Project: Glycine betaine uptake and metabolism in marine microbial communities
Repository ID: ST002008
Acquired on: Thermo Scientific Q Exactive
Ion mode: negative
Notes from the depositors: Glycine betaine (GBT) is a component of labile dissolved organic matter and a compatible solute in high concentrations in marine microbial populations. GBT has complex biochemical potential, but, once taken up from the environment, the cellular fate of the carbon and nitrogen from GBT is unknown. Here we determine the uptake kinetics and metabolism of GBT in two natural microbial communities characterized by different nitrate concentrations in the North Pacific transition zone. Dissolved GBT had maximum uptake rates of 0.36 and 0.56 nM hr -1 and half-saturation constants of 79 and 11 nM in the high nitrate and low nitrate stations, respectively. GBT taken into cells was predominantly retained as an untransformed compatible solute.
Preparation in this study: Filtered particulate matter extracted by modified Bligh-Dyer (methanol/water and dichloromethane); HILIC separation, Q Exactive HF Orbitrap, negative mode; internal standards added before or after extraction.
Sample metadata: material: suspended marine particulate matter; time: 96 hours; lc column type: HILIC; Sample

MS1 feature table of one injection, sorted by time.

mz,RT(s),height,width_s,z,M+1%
125.0346,382,1.2e5,12,-,-
154.0866,384,1.3e5,39,-,-
156.1022,386,1.1e5,17,-,-
60.9667,387,8.5e5,12,-,-
132.0557,387,6.4e5,5,-,-
114.9351,387,6.0e5,9,-,-
102.0549,388,1.1e5,8,-,-
92.0495,389,2.1e5,6,-,-
162.9593,390,2.1e5,48,-,-
60.9739,390,2.0e5,28,-,-
61.0270,391,3.2e5,16,-,-
141.0005,391,1.3e5,9,-,-
157.0117,391,1.1e5,6,-,-
61.1145,392,8.0e5,20,-,-
60.8696,392,8.0e5,7,-,-
188.9389,392,1.8e5,56,-,-
95.9790,393,1.4e5,22,-,-
129.0911,394,1.5e5,101,-,-
239.1400,395,1.3e5,35,-,-
100.0393,395,9.9e4,6,-,-
61.0167,396,6.1e5,7,-,-
60.8695,397,7.5e5,5,-,-
60.9571,397,2.9e5,18,-,-
227.2015,398,1.4e5,28,-,-
95.0240,399,1.3e5,7,-,-
88.0028,399,1.4e5,8,-,-
102.0549,400,1.4e5,19,-,-
560.8757,400,1.0e5,12,-,-
61.0172,401,4.7e5,7,-,-
162.0665,401,1.3e5,8,-,-
132.0557,402,7.0e5,7,-,-
91.0290,402,5.5e5,8,-,-
82.0398,402,5.1e5,8,-,-
145.0510,402,4.6e5,7,-,-
120.0556,402,4.4e5,6,-,-
65.0134,402,3.1e5,10,-,-
118.0400,402,2.9e5,8,-,-
150.0664,402,2.9e5,10,-,-
171.0668,402,2.6e5,9,-,-
131.0353,402,2.5e5,11,-,-
159.0668,402,2.1e5,5,-,-
147.0666,402,1.9e5,7,-,-
107.0240,402,1.7e5,9,-,-
177.0774,402,1.7e5,6,-,-
108.0556,402,1.0e5,6,-,-
68.0130,403,2.4e5,11,-,-
186.0779,403,2.1e5,9,-,-
281.2487,403,8.4e4,5,-,-
237.1244,404,5.3e5,170,-,-
137.9396,404,1.1e5,40,-,-
114.9351,405,5.2e5,16,-,-
170.1179,405,8.0e4,7,-,-
141.0005,409,8.6e4,8,-,-
132.0557,410,8.4e5,4,-,-
91.0290,410,6.2e5,4,-,-
81.0446,410,2.6e5,14,-,-
110.0348,410,2.2e5,6,-,-
228.0248,411,1.5e5,8,-,-
188.0924,411,8.8e4,9,-,-
114.9351,413,4.3e5,5,-,-
60.9567,413,3.2e5,18,-,-
61.0268,413,2.9e5,20,-,-
157.0115,413,1.3e5,10,-,-
115.0390,413,1.2e5,9,-,-
180.9574,413,1.0e5,11,-,-
61.0038,415,5.4e5,8,-,-
60.8696,415,3.9e5,9,-,-
61.0046,415,2.7e5,41,-,-
194.9054,415,1.8e5,13,-,-
100.0393,415,9.9e4,15,-,-
99.9247,416,1.0e5,14,-,-
60.9786,417,1.9e5,9,-,-
125.9938,417,1.7e5,34,-,-
146.9725,417,1.5e5,33,-,-
102.0549,417,9.4e4,8,-,-
120.0557,418,5.7e5,4,-,-
145.0511,418,5.3e5,4,-,-
131.0354,418,4.9e5,4,-,-
133.0510,418,4.4e5,15,-,-
171.0669,418,4.0e5,16,-,-
186.0780,418,2.7e5,6,-,-
96.0080,418,1.2e5,9,-,-
130.0401,419,4.6e5,16,-,-
118.0400,419,4.6e5,6,-,-
157.0512,419,4.2e5,5,-,-
175.0619,419,2.1e5,9,-,-
96.0556,419,1.8e5,21,-,-
87.0076,419,1.1e5,43,-,-
126.9971,420,6.7e5,16,-,-
188.0928,420,8.7e4,8,-,-
252.9380,422,1.6e5,22,-,-
82.0399,423,7.1e5,4,-,-
92.0242,423,5.4e5,4,-,-
65.0134,423,5.1e5,4,-,-
82.0287,423,4.1e5,6,-,-
163.0617,423,3.9e5,5,-,-
123.0554,423,3.7e5,12,-,-
110.0349,423,3.4e5,9,-,-
159.0668,423,3.2e5,5,-,-
68.0130,423,3.1e5,11,-,-
124.0506,423,2.8e5,5,-,-
122.0349,423,2.6e5,8,-,-
95.0239,423,2.3e5,14,-,-
189.0776,423,1.9e5,8,-,-
149.0460,423,1.8e5,6,-,-
114.0186,423,1.8e5,29,-,-
99.0189,423,1.8e5,17,-,-
173.0826,423,1.6e5,8,-,-
177.0775,423,1.5e5,7,-,-
108.0556,423,1.4e5,4,-,-
161.0455,423,8.8e4,11,-,-
91.0290,424,7.6e5,5,-,-
121.0509,424,4.6e5,5,-,-
134.0351,424,4.3e5,10,-,-
105.0447,424,4.2e5,6,-,-
131.0354,424,3.9e5,4,-,-
157.0513,424,3.8e5,6,-,-
147.0668,424,3.3e5,4,-,-
148.0508,424,3.2e5,5,-,-
136.0506,424,3.2e5,5,-,-
162.0665,424,1.6e5,8,-,-
74.0235,424,1.3e5,11,-,-
111.0189,424,1.1e5,4,-,-
146.0238,425,8.4e4,14,-,-
60.8696,426,6.1e5,11,-,-
114.9351,426,5.0e5,15,-,-
61.0269,426,2.4e5,18,-,-
209.9686,426,1.6e5,25,-,-
186.9653,426,1.4e5,24,-,-
115.0391,427,1.5e5,13,-,-
60.9667,428,7.9e5,11,-,-
61.0174,428,4.1e5,7,-,-
129.0912,429,1.3e5,28,-,-
145.0511,430,7.7e5,7,-,-
82.0399,430,7.0e5,4,-,-
65.0134,430,6.8e5,7,-,-
92.0243,430,6.2e5,4,-,-
82.0287,430,4.9e5,4,-,-
118.0400,430,3.3e5,14,-,-
157.0512,430,3.0e5,13,-,-
124.0506,430,2.9e5,5,-,-
99.0189,430,2.9e5,5,-,-
81.0446,430,2.8e5,4,-,-
126.9862,430,2.7e5,24,-,-
107.0240,430,2.5e5,15,-,-
72.0079,430,1.6e5,18,-,-
100.0393,430,8.2e4,12,-,-
60.8696,431,5.6e5,4,-,-
79.9561,431,1.7e5,21,-,-
92.0494,431,1.3e5,39,-,-
311.1690,431,1.1e5,13,-,-
106.9797,432,9.1e4,18,-,-
114.9352,433,4.5e5,8,-,-
164.0346,434,2.2e5,29,-,-
60.8696,435,5.8e5,8,-,-
140.9647,435,1.0e5,14,-,-
121.0509,436,4.1e5,4,-,-
131.0353,436,4.0e5,10,-,-
186.0780,436,4.0e5,6,-,-
175.0618,436,2.1e5,10,-,-
111.0553,436,9.3e4,5,-,-
193.0502,437,1.3e5,22,-,-
95.9790,438,1.4e5,12,-,-
101.0233,438,1.3e5,16,-,-
61.0099,440,1.6e5,10,-,-
165.8938,440,1.4e5,5,-,-
102.0549,440,9.5e4,7,-,-
129.0911,442,9.1e4,8,-,-
114.0186,443,1.0e5,10,-,-
82.0399,444,5.8e5,5,-,-
65.0134,444,5.4e5,5,-,-
111.0553,444,2.0e5,8,-,-
60.8696,445,6.1e5,7,-,-
137.9396,445,1.0e5,13,-,-
304.6807,446,1.5e5,8,-,-
61.0175,447,5.9e5,11,-,-
306.6781,447,1.1e5,8,-,-
141.0005,447,1.0e5,10,-,-
132.0557,448,6.9e5,5,-,-
186.0779,448,2.9e5,5,-,-
370.6476,448,1.7e5,23,-,-
198.0782,448,1.3e5,7,-,-
96.0556,448,9.6e4,7,-,-
171.8470,450,1.4e5,24,-,-
179.8437,451,2.8e5,29,-,-
296.6889,451,1.6e5,21,-,-
299.6854,452,5.0e5,38,-,-
128.0343,453,8.4e5,46,-,-
367.6481,453,1.2e5,8,-,-
222.7646,454,3.8e5,14,-,-
162.8402,454,2.6e5,20,-,-
78.9235,454,2.4e5,12,-,-
306.6782,454,1.4e5,7,-,-
260.7409,455,6.7e5,13,-,-
160.8422,455,5.5e5,20,-,-
68.0130,455,3.7e5,5,-,-
181.8416,455,2.8e5,27,-,-
220.7668,455,1.5e5,10,-,-
219.8977,455,1.4e5,16,-,-
111.0553,455,1.4e5,7,-,-
266.7346,456,7.2e5,16,-,-
158.8443,456,2.6e5,22,-,-
305.6795,457,7.3e5,43,-,-
61.0050,457,2.6e5,14,-,-
298.6864,457,1.7e5,5,-,-
114.0185,457,1.2e5,5,-,-
65.0133,458,2.7e5,9,-,-
228.0234,458,2.4e5,61,-,-
176.8490,459,1.8e5,18,-,-
208.0614,460,9.9e4,8,-,-
61.0269,461,3.6e5,38,-,-
221.8956,461,2.4e5,22,-,-
171.0669,462,8.0e5,6,-,-
130.0401,462,6.9e5,5,-,-
121.0509,462,6.3e5,5,-,-
186.0781,462,5.9e5,5,-,-
134.0350,462,5.6e5,7,-,-
147.0667,462,5.4e5,6,-,-
148.0508,462,5.0e5,6,-,-
163.0619,462,4.8e5,8,-,-
150.0665,462,4.6e5,6,-,-
92.0243,462,4.4e5,8,-,-
123.0552,462,4.2e5,5,-,-
177.0777,462,2.4e5,9,-,-
110.0349,462,1.9e5,13,-,-
169.8489,462,4.6e5,45,-,-
307.6776,462,2.0e5,41,-,-
228.0272,462,1.9e5,12,-,-
214.0807,462,1.5e5,14,-,-
392.8199,463,3.0e5,10,-,-
356.8758,463,1.8e5,13,-,-
364.6487,463,1.8e5,21,-,-
256.2364,463,1.7e5,43,-,-
365.6497,463,1.5e5,12,-,-
157.0115,463,1.4e5,7,-,-
94.9127,464,3.5e5,13,-,-
96.9106,464,3.3e5,13,-,-
220.7667,464,1.4e5,5,-,-
223.8935,464,1.3e5,14,-,-
304.6806,465,1.8e5,19,-,-
61.0358,466,2.8e5,18,-,-
366.6479,466,1.8e5,24,-,-
390.8217,467,2.1e5,30,-,-
167.8508,468,3.0e5,48,-,-
368.6478,468,2.2e5,23,-,-
61.0169,469,5.1e5,10,-,-
218.8959,469,1.7e5,33,-,-
61.0050,469,1.7e5,9,-,-
139.0157,469,1.2e5,12,-,-
306.6783,469,1.1e5,10,-,-
176.8492,469,9.7e4,5,-,-
138.0663,470,2.4e5,12,-,-
210.0591,470,1.4e5,16,-,-
340.8475,470,1.3e5,11,-,-
199.1699,472,1.5e5,15,-,-
103.9978,472,8.6e4,8,-,-
193.0502,473,1.1e5,7,-,-
129.0912,473,9.9e4,5,-,-
61.0027,474,3.9e5,12,-,-
61.0361,474,3.0e5,13,-,-
61.0097,474,1.6e5,15,-,-
87.0076,474,1.0e5,5,-,-
122.0845,477,7.0e5,15,-,-
92.0494,477,1.5e5,14,-,-
61.1145,479,7.9e5,14,-,-
60.8696,479,7.5e5,5,-,-
60.9783,479,2.2e5,23,-,-
124.0506,479,1.1e5,13,-,-
226.0542,480,3.0e5,58,-,-
303.8869,480,1.3e5,9,-,-
186.0780,481,2.2e5,7,-,-
228.0249,481,2.2e5,22,-,-
61.0048,483,2.0e5,4,-,-
60.9732,484,2.4e5,11,-,-
102.0549,484,1.4e5,24,-,-
61.0175,485,5.0e5,5,-,-
214.0802,485,1.6e5,31,-,-
129.0911,487,1.3e5,6,-,-
61.0044,488,2.9e5,31,-,-
89.0232,488,1.4e5,16,-,-
65.0134,489,3.3e5,8,-,-
60.9570,489,3.0e5,10,-,-
163.8958,489,1.2e5,14,-,-
61.0166,490,6.8e5,12,-,-
131.0834,490,1.7e5,14,-,-
267.0737,490,1.2e5,14,-,-
222.7646,491,7.1e5,5,-,-
131.0354,491,6.3e5,4,-,-
121.0509,491,5.6e5,13,-,-
133.0510,491,5.5e5,6,-,-
171.0669,491,4.1e5,5,-,-
163.0617,491,3.9e5,15,-,-
224.7627,491,3.8e5,4,-,-
122.0349,491,3.7e5,5,-,-
173.0825,491,2.3e5,12,-,-
162.0665,491,2.1e5,13,-,-
188.0924,491,1.5e5,8,-,-
92.0494,491,1.3e5,19,-,-
61.0049,492,2.2e5,6,-,-
60.9787,492,3.4e5,27,-,-
151.0618,492,2.5e5,19,-,-
80.0105,492,1.8e5,54,-,-
95.9790,493,1.7e5,34,-,-
100.0393,493,1.3e5,19,-,-
111.0553,494,2.2e5,9,-,-
61.0102,494,1.9e5,5,-,-
99.0188,494,1.7e5,22,-,-
82.0399,495,4.7e5,9,-,-
93.0334,495,4.6e5,85,-,-
81.0446,495,2.9e5,23,-,-
124.0506,495,2.9e5,5,-,-
65.9972,495,2.7e5,8,-,-
210.0592,495,1.8e5,28,-,-
138.0663,495,1.5e5,13,-,-
215.1288,495,1.3e5,8,-,-
157.0115,496,1.3e5,9,-,-
100.9845,497,2.7e5,32,-,-
156.9423,497,1.3e5,7,-,-
88.0028,497,1.2e5,20,-,-
91.0290,498,6.8e5,10,-,-
131.0353,498,6.1e5,7,-,-
171.0668,498,6.0e5,4,-,-
121.0509,498,5.3e5,6,-,-
74.9926,498,5.3e5,62,-,-
118.0400,498,5.3e5,7,-,-
105.0447,498,5.0e5,9,-,-
157.0512,498,4.9e5,10,-,-
120.0557,498,4.8e5,8,-,-
134.0350,498,4.6e5,6,-,-
159.0668,498,4.5e5,4,-,-
150.0664,498,3.7e5,15,-,-
147.0668,498,3.6e5,13,-,-
68.0130,498,3.4e5,15,-,-
186.0780,498,3.4e5,11,-,-
123.0553,498,2.9e5,32,-,-
177.0775,498,2.3e5,21,-,-
60.9733,498,2.1e5,22,-,-
144.0557,498,2.1e5,13,-,-
172.0623,498,2.0e5,6,-,-
96.0556,498,2.0e5,10,-,-
198.0781,498,1.9e5,8,-,-
97.0395,498,1.7e5,7,-,-
134.0715,498,1.6e5,14,-,-
96.0080,498,1.4e5,14,-,-
90.9702,499,4.2e5,41,-,-
63.9995,499,1.8e5,20,-,-
60.8696,500,7.9e5,11,-,-
165.0186,500,2.6e5,35,-,-
246.9299,500,2.2e5,9,-,-
180.9575,500,2.1e5,18,-,-
140.9646,500,1.9e5,20,-,-
116.9275,501,7.7e5,20,-,-
152.0014,501,1.4e5,12,-,-
228.9317,501,1.3e5,4,-,-
117.9277,501,1.3e5,15,-,-
91.0209,502,2.4e5,95,-,-
76.9902,502,1.2e5,11,-,-
60.9566,503,3.2e5,53,-,-
114.9352,503,2.8e5,15,-,-
125.8990,503,1.6e5,21,-,-
162.9593,503,1.5e5,10,-,-
198.9238,505,9.2e4,7,-,-
175.0618,506,2.4e5,9,-,-
162.0666,506,2.3e5,7,-,-
137.0347,506,1.6e5,14,-,-
348.8698,506,1.5e5,9,-,-
82.0286,507,3.7e5,10,-,-
346.8723,507,2.3e5,15,-,-
61.0166,508,6.8e5,8,-,-
60.8696,508,6.4e5,6,-,-
100.0393,508,1.3e5,11,-,-
92.0494,508,1.1e5,5,-,-
123.9010,509,3.2e5,19,-,-
122.0349,509,1.7e5,8,-,-
171.8308,509,5.0e5,18,-,-
61.0266,509,2.7e5,25,-,-
61.0271,510,3.1e5,29,-,-
173.8280,512,1.7e5,23,-,-
60.8696,513,7.5e5,4,-,-
167.8360,513,7.4e5,21,-,-
182.9295,513,4.4e5,14,-,-
96.9763,514,7.4e4,11,-,-
159.9046,517,3.1e5,21,-,-
184.9267,517,1.8e5,15,-,-
151.0252,517,1.1e5,16,-,-
60.8696,518,5.7e5,5,-,-
60.9568,518,2.7e5,20,-,-
61.0038,518,2.1e5,14,-,-
257.9392,518,2.1e5,19,-,-
61.0045,518,2.0e5,25,-,-
284.2680,518,1.3e5,13,-,-
170.8326,518,1.2e5,27,-,-
116.9275,519,8.0e5,4,-,-
136.0506,519,7.2e5,4,-,-
135.8938,519,7.2e5,5,-,-
148.0507,519,7.0e5,6,-,-
82.0399,519,6.6e5,4,-,-
134.0350,519,6.2e5,5,-,-
249.9702,519,5.3e5,5,-,-
133.0510,519,4.9e5,6,-,-
